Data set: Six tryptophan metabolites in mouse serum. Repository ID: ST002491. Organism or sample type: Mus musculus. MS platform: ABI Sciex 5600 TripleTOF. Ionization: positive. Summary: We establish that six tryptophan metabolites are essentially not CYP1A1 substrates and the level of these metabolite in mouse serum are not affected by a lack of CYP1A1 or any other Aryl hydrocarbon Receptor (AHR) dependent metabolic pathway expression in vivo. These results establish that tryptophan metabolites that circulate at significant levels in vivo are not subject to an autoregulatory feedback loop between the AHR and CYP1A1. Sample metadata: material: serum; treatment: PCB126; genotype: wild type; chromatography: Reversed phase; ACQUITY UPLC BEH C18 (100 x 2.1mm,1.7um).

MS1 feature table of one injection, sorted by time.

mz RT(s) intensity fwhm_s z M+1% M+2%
341.167 1017 2.2e3 10 - - -
326.164 1017 2.1e3 10 - - -
526.435 1017 2.0e3 21 - - -
293.285 1017 1.9e3 26 1 23 -
365.193 1017 1.3e3 7 - - -
333.240 1017 1.2e3 7 - - -
892.537 1017 1.1e3 14 1 63 -
267.164 1017 8.7e2 12 - - -
285.133 1017 7.8e2 67 - - -
614.490 1017 7.4e2 14 - - -
658.508 1017 6.0e2 12 - - -
772.484 1017 5.7e2 21 - - -
265.180 1017 4.5e2 14 - - -
227.090 1017 3.0e2 19 - - -
348.289 1019 9.9e2 12 - - -
400.314 1019 9.5e2 21 - - -
752.525 1019 7.8e2 48 - - -
531.390 1019 7.3e2 19 - - -
408.244 1019 6.4e2 29 - - -
622.484 1019 5.9e2 24 - - -
293.195 1019 5.8e2 21 - - -
910.530 1019 5.1e2 17 - - -
542.324 1019 4.7e2 14 - - -
579.430 1019 4.6e2 14 - - -
409.758 1019 4.6e2 10 - - -
373.186 1019 3.9e2 12 - - -
776.579 1019 3.7e2 14 - - -
536.409 1022 1.3e3 10 - - -
421.355 1022 7.6e2 19 - - -
622.311 1022 5.4e2 31 - - -
383.184 1022 4.0e2 52 - - -
410.243 1022 3.7e2 12 - - -
457.353 1022 3.6e2 33 - - -
597.307 1022 3.1e2 17 - - -
866.576 1022 2.9e2 17 - - -
606.453 1024 9.6e2 17 - - -
527.438 1024 5.6e2 14 - - -
435.272 1024 3.9e2 40 - - -
409.279 1024 3.8e2 21 - - -
388.256 1024 3.2e2 21 - - -
846.552 1026 2.0e3 59 1 53 -
361.276 1026 1.7e3 64 - - -
413.271 1026 4.8e2 50 - - -
136.112 1026 3.3e2 40 - - -
195.123 1026 2.4e2 14 - - -
483.412 1029 1.3e3 19 - - -
816.574 1029 9.6e2 45 - - -
622.414 1029 8.9e2 12 - - -
485.361 1029 7.2e2 26 - - -
459.256 1029 5.8e2 14 - - -
557.415 1029 4.2e2 14 - - -
833.582 1029 4.1e2 21 - - -
288.671 1031 1.9e3 10 2 43 -
377.329 1031 1.4e3 21 1 38 -
566.350 1031 7.0e2 10 - - -
431.265 1031 7.0e2 71 - - -
475.291 1031 6.3e2 36 - - -
628.432 1031 5.9e2 21 - - -
394.260 1031 5.1e2 17 - - -
401.217 1031 4.8e2 31 - - -
850.582 1031 4.3e2 21 - - -
184.059 1031 3.9e2 57 - - -
550.333 1031 3.7e2 14 - - -
99.969 1031 3.1e2 12 - - -
511.351 1034 1.0e3 14 - - -
319.163 1034 9.3e2 19 - - -
297.280 1034 8.4e2 33 - - -
698.433 1034 5.7e2 14 - - -
489.307 1034 5.4e2 40 - - -
881.563 1034 4.6e2 14 - - -
138.978 1034 4.4e2 43 - - -
115.964 1034 3.3e2 50 - - -
195.102 1034 3.0e2 48 - - -
545.347 1036 4.5e2 24 - - -
467.323 1036 4.1e2 43 - - -
384.297 1036 3.9e2 19 - - -
341.307 1038 1.6e3 12 - - -
236.165 1038 5.1e2 45 - - -
211.135 1038 3.5e2 24 - - -
506.226 1041 2.2e3 10 - - -
122.096 1041 2.0e3 181 - - -
382.164 1041 1.7e3 12 - - -
814.553 1041 1.5e3 24 - - -
745.480 1041 1.2e3 17 - - -
794.550 1041 1.2e3 21 - - -
798.563 1041 1.1e3 55 - - -
788.555 1041 9.1e2 24 - - -
808.572 1041 7.7e2 24 - - -
395.265 1041 7.5e2 57 - - -
393.758 1041 7.2e2 40 - - -
199.095 1041 6.8e2 52 - - -
353.159 1041 6.4e2 69 - - -
85.941 1041 4.5e2 162 - - -
217.105 1043 1.8e3 21 - - -
731.545 1043 1.6e3 21 - - -
765.565 1043 1.4e3 36 - - -
213.110 1043 1.2e3 240 - - -
880.582 1043 1.2e3 45 - - -
143.959 1043 1.1e3 55 - - -
274.275 1043 7.5e2 26 - - -
84.994 1043 7.2e2 192 - - -
90.507 1043 6.8e2 21 - - -
600.438 1043 6.4e2 31 - - -
69.993 1043 6.0e2 62 - - -
284.295 1043 4.4e2 55 - - -
149.132 1043 4.4e2 12 - - -
810.542 1045 2.2e3 21 - - -
309.133 1045 2.1e3 64 - - -
627.296 1045 2.1e3 24 - - -
528.377 1045 1.9e3 12 - - -
436.257 1045 1.8e3 19 - - -
522.357 1045 1.6e3 12 - - -
425.313 1045 1.5e3 17 - - -
786.543 1045 1.5e3 21 1 53 55
764.562 1045 1.4e3 62 - - -
441.212 1045 1.3e3 17 - - -
399.254 1045 1.1e3 19 - - -
126.962 1045 1.1e3 171 - - -
426.312 1045 9.6e2 43 - - -
776.567 1045 7.9e2 19 - - -
483.353 1045 7.8e2 76 - - -
394.759 1045 7.1e2 29 - - -
100.957 1045 4.3e2 59 - - -
397.185 1048 1.0e3 154 - - -
842.517 1048 8.9e2 21 - - -
729.592 1048 8.3e2 10 - - -
364.258 1048 8.2e2 40 - - -
319.230 1048 7.9e2 12 - - -
367.268 1048 7.9e2 40 - - -
778.542 1048 7.7e2 38 - - -
396.264 1048 6.9e2 52 - - -
241.106 1048 6.5e2 48 - - -
583.404 1048 6.1e2 14 - - -
505.334 1048 6.0e2 17 - - -
775.578 1048 4.9e2 24 - - -
227.090 1048 4.2e2 12 - - -
562.373 1050 2.1e3 12 - - -
299.197 1050 2.1e3 10 - - -
350.181 1050 1.6e3 10 - - -
796.551 1050 1.4e3 36 - - -
564.403 1050 1.2e3 14 - - -
894.532 1050 1.1e3 14 - - -
667.289 1050 9.7e2 29 - - -
890.521 1050 7.9e2 12 - - -
706.505 1050 7.6e2 7 - - -
873.569 1050 6.7e2 29 1 84 -
586.419 1050 6.3e2 19 - - -
412.291 1050 5.7e2 19 - - -
454.298 1050 5.7e2 21 - - -
419.317 1050 4.8e2 78 - - -
518.324 1053 1.2e3 31 - - -
776.525 1053 1.1e3 12 - - -
665.268 1053 8.5e2 14 - - -
387.237 1053 7.5e2 119 - - -
659.258 1053 6.3e2 17 - - -
441.302 1053 5.7e2 57 - - -
371.318 1053 5.3e2 52 - - -
355.285 1053 5.1e2 17 - - -
343.175 1053 5.0e2 17 - - -
371.104 1053 4.8e2 33 - - -
744.479 1053 4.6e2 10 - - -
489.306 1055 6.2e2 59 - - -
491.374 1055 4.3e2 17 - - -
622.310 1057 1.8e3 38 - - -
677.227 1057 5.7e2 31 - - -
409.238 1057 4.1e2 10 - - -
563.444 1060 5.9e2 74 - - -
409.283 1060 5.0e2 26 - - -
447.294 1060 4.2e2 26 - - -
381.302 1062 2.2e3 14 - - -
431.258 1062 7.9e2 21 - - -
409.758 1062 5.6e2 14 - - -
783.565 1062 3.1e2 12 - - -
422.760 1062 2.9e2 12 - - -
78.999 1062 2.5e2 38 - - -
579.295 1064 2.3e3 40 - - -
548.302 1064 1.9e3 17 1 37 -
576.335 1064 1.4e3 10 - - -
619.288 1064 1.1e3 38 - - -
476.314 1064 9.9e2 69 - - -
331.211 1064 9.4e2 119 - - -
484.352 1064 7.7e2 38 - - -
447.350 1064 6.9e2 29 - - -
664.453 1064 6.3e2 24 - - -
598.309 1064 6.1e2 33 - - -
676.683 1064 5.9e2 14 - - -
321.317 1064 5.6e2 24 - - -
485.361 1064 5.3e2 43 - - -
457.285 1064 4.9e2 17 - - -
128.961 1064 4.2e2 36 - - -
243.885 1064 3.3e2 36 - - -
736.538 1064 3.0e2 12 - - -
353.301 1067 2.0e3 64 - - -
360.326 1067 1.3e3 19 - - -
339.117 1067 6.7e2 40 - - -
429.324 1067 5.1e2 40 - - -
184.985 1067 4.8e2 50 - - -
184.058 1067 4.6e2 36 - - -
401.217 1067 4.5e2 43 - - -
414.763 1067 4.2e2 14 - - -
211.134 1067 2.8e2 12 - - -
313.323 1069 2.2e3 10 - - -
313.275 1069 1.8e3 12 - - -
401.342 1069 1.6e3 19 - - -
331.286 1069 1.4e3 10 - - -
774.553 1069 9.0e2 24 - - -
335.127 1069 8.5e2 97 - - -
305.161 1069 5.1e2 38 - - -
440.323 1069 2.9e2 14 - - -
706.597 1072 1.9e3 67 1 36 -
721.588 1072 1.3e3 36 1 53 -
359.168 1072 9.2e2 10 - - -
744.487 1072 7.3e2 12 - - -
459.255 1072 4.3e2 38 - - -
743.568 1072 4.0e2 14 - - -
267.160 1072 3.1e2 26 - - -
445.241 1072 3.0e2 24 - - -
244.190 1072 2.8e2 29 - - -
197.079 1072 2.4e2 24 - - -
343.195 1074 1.8e3 10 - - -
341.354 1074 1.6e3 14 1 31 -
353.802 1074 9.6e2 62 - - -
221.154 1074 7.4e2 17 - - -
235.170 1074 7.2e2 12 - - -
309.228 1074 7.0e2 50 - - -
788.542 1074 6.9e2 14 - - -
930.578 1074 5.9e2 24 - - -
512.349 1074 5.8e2 19 - - -
659.254 1074 5.6e2 14 - - -
816.568 1074 5.4e2 26 - - -
251.186 1074 5.0e2 67 - - -
620.290 1074 4.5e2 31 - - -
903.550 1074 4.2e2 24 - - -
448.293 1074 3.4e2 21 - - -
357.189 1074 3.1e2 43 - - -
679.230 1074 3.0e2 19 - - -
123.097 1074 3.0e2 31 - - -
777.520 1074 2.7e2 21 - - -
368.341 1076 1.3e3 57 - - -
580.299 1076 9.3e2 38 - - -
383.182 1076 8.1e2 21 - - -
512.469 1076 8.0e2 10 - - -
367.272 1076 7.9e2 107 - - -
453.306 1076 6.8e2 36 - - -
361.800 1076 5.4e2 21 - - -
734.575 1076 5.2e2 36 - - -
821.549 1076 4.8e2 19 - - -
381.256 1076 4.6e2 17 - - -
145.954 1076 4.2e2 33 - - -
410.276 1076 3.6e2 33 - - -
402.268 1076 3.6e2 24 - - -
884.495 1076 3.0e2 14 - - -
469.367 1079 9.4e2 64 - - -
421.756 1079 8.2e2 45 - - -
808.571 1079 7.1e2 26 - - -
864.569 1079 6.3e2 14 - - -
338.220 1079 5.3e2 67 - - -
454.305 1079 5.3e2 29 - - -
860.534 1079 4.9e2 21 - - -
585.285 1079 4.7e2 14 - - -
365.141 1079 3.5e2 26 - - -
338.278 1079 3.0e2 26 - - -
387.200 1079 2.6e2 17 - - -
133.930 1079 2.3e2 21 - - -
376.320 1081 1.3e3 12 - - -
361.297 1081 6.1e2 31 - - -
313.163 1081 4.9e2 12 - - -
382.246 1081 2.5e2 21 - - -
337.224 1083 4.6e2 31 - - -
414.757 1086 4.9e2 14 - - -
343.175 1086 4.8e2 10 - - -
485.238 1086 3.6e2 29 - - -
457.349 1086 2.9e2 12 - - -
173.079 1086 2.5e2 10 - - -
393.299 1088 7.9e2 36 - - -
739.512 1088 7.5e2 50 - - -
422.257 1088 6.3e2 52 - - -
696.270 1088 4.8e2 17 - - -
500.381 1088 4.4e2 24 - - -
881.574 1088 4.3e2 10 - - -
372.271 1088 3.5e2 12 - - -
423.747 1088 3.3e2 10 - - -
141.958 1088 2.4e2 12 - - -
436.341 1091 6.9e2 17 - - -
793.569 1091 6.0e2 36 - - -
469.317 1091 5.1e2 12 - - -
394.354 1091 2.9e2 12 - - -
846.554 1095 2.0e3 69 - - -
391.286 1095 1.3e3 81 - - -
365.203 1095 6.1e2 10 - - -
279.233 1098 2.2e3 17 - - -
225.185 1098 2.0e3 10 - - -
341.164 1098 1.9e3 10 - - -
370.258 1098 1.8e3 31 2 52 -
796.549 1098 1.8e3 19 1 50 -
319.225 1098 1.7e3 10 - - -
297.243 1098 1.6e3 10 - - -
197.153 1098 1.6e3 10 - - -
894.538 1098 1.6e3 10 - - -
752.528 1098 1.6e3 17 - - -
179.144 1098 1.5e3 10 - - -
211.170 1098 1.5e3 12 - - -
738.512 1098 1.4e3 43 - - -
295.227 1098 1.4e3 10 - - -
193.159 1098 1.3e3 12 - - -
352.171 1098 1.3e3 10 - - -
892.538 1098 1.2e3 14 - - -
510.378 1098 1.2e3 12 - - -
362.269 1098 1.2e3 21 2 35 -
266.174 1098 1.1e3 14 - - -
781.505 1098 1.1e3 17 - - -
777.524 1098 1.0e3 21 - - -
319.163 1098 9.7e2 50 - - -
599.442 1098 9.4e2 14 - - -
304.221 1098 9.3e2 10 - - -
518.322 1098 9.2e2 12 - - -
183.137 1098 8.8e2 10 - - -
878.545 1098 8.5e2 76 - - -
378.244 1098 7.8e2 31 - - -
526.365 1098 7.6e2 24 - - -
459.226 1098 7.3e2 14 - - -
838.552 1098 7.0e2 29 - - -
810.528 1098 6.6e2 24 1 69 -
405.156 1098 6.5e2 14 - - -
211.134 1098 6.5e2 17 - - -
800.581 1098 6.4e2 19 - - -
521.347 1098 6.2e2 59 - - -
380.165 1098 6.1e2 12 - - -
766.576 1098 5.8e2 59 - - -
583.404 1098 5.8e2 48 - - -
293.199 1098 5.7e2 57 - - -
482.405 1098 5.6e2 24 - - -
351.239 1098 5.6e2 26 - - -
413.269 1100 2.0e3 24 - - -
380.245 1100 1.9e3 31 2 36 -
874.543 1100 1.9e3 17 1 57 89
353.266 1100 1.8e3 10 - - -
731.543 1100 1.7e3 19 - - -
773.553 1100 1.7e3 12 - - -
598.431 1100 1.6e3 17 - - -
185.154 1100 1.5e3 10 - - -
500.486 1100 1.5e3 26 1 43 -
739.521 1100 1.5e3 14 1 36 -
438.377 1100 1.4e3 7 - - -
363.169 1100 1.4e3 7 - - -
833.588 1100 1.3e3 14 - - -
525.371 1100 1.2e3 29 - - -
431.260 1100 1.2e3 17 - - -
896.569 1100 1.1e3 14 - - -
880.562 1100 1.1e3 24 - - -
645.303 1100 1.1e3 10 - - -
236.164 1100 1.0e3 19 - - -
788.552 1100 9.1e2 31 - - -
353.159 1100 8.8e2 88 - - -
409.277 1100 8.5e2 31 - - -
226.181 1100 8.4e2 24 - - -
544.342 1100 7.6e2 24 - - -
679.469 1100 7.3e2 26 - - -
97.999 1100 6.0e2 24 - - -
904.556 1100 5.6e2 21 - - -
823.471 1100 4.6e2 33 - - -
136.112 1100 4.1e2 81 - - -
470.334 1100 4.0e2 38 - - -
195.101 1100 3.9e2 74 - - -
578.420 1102 1.8e3 10 - - -
250.179 1102 1.3e3 176 - - -
475.295 1102 1.2e3 17 - - -
820.547 1102 1.1e3 14 - - -
405.374 1102 1.1e3 24 - - -
392.229 1102 1.0e3 17 - - -
367.266 1102 9.0e2 19 - - -
417.245 1102 8.0e2 62 - - -
547.357 1102 8.0e2 19 - - -
882.584 1102 7.4e2 21 - - -
568.344 1102 6.7e2 26 - - -
793.465 1102 6.5e2 17 - - -
902.553 1102 6.3e2 26 - - -
381.244 1102 6.1e2 19 - - -
628.499 1102 5.5e2 21 - - -
184.073 1102 5.5e2 31 - - -
69.993 1102 4.9e2 100 - - -
540.449 1105 1.3e3 24 1 43 -
124.087 1105 9.7e2 276 - - -
432.280 1105 6.6e2 90 - - -
729.527 1105 6.6e2 17 - - -
836.544 1105 6.0e2 17 - - -
379.285 1107 1.1e3 7 - - -
906.573 1107 7.1e2 31 - - -
603.394 1110 3.1e2 10 - - -
457.352 1112 2.3e3 29 1 28 -
408.370 1112 1.3e3 26 - - -
323.259 1112 1.3e3 10 - - -
369.302 1112 1.1e3 12 - - -
413.325 1112 1.1e3 36 - - -
391.345 1112 7.5e2 24 - - -
364.343 1112 5.2e2 12 - - -
429.322 1112 3.6e2 10 - - -
337.274 1112 3.1e2 12 - - -
53.015 1112 2.0e2 10 - - -
329.157 1114 3.2e2 10 - - -
